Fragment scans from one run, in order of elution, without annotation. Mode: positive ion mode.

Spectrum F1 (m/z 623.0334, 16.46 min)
mz	norm. int.
297.169	25.1
331.954	25.8
413.979	31.7
540.005	65.1
623.032	100.0

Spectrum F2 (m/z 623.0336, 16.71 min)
mz	norm. int.
261.007	66.0
333.326	55.8
393.972	31.5
540.007	61.1
623.030	100.0

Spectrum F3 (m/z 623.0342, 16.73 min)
mz	norm. int.
261.007	71.6
289.943	22.8
333.327	69.8
393.971	42.5
475.996	35.5
540.005	72.5
623.029	100.0

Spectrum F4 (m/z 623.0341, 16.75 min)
mz	norm. int.
261.009	43.5
333.328	61.7
393.974	54.0
540.006	82.9
623.030	100.0

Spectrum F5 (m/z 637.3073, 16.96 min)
mz	norm. int.
147.118	40.7
163.016	5.2
260.994	12.1
337.025	44.2
393.087	56.8
637.304	100.0

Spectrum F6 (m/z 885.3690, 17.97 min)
mz	norm. int.
91.054	14.9
119.086	100.0
377.055	8.7
495.300	8.2
689.241	8.2
767.285	5.2
807.319	4.9
885.363	78.5

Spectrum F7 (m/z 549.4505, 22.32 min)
mz	norm. int.
82.065	2.4
264.269	100.0
282.280	14.2
534.524	39.6

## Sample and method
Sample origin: Burkholderia cenocepacia
Mass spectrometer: impact II
Preparation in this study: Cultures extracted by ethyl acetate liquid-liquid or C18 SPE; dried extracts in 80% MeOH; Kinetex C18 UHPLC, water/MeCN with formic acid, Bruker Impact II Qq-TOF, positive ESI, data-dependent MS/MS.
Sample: strain: J2315; treatment: vehicle (DMSO); medium: SCFM2; extract: ethyl acetate liquid-liquid; time: 24 h
Data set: Burkholderia trimethoprim SCFM2vsLB
Repository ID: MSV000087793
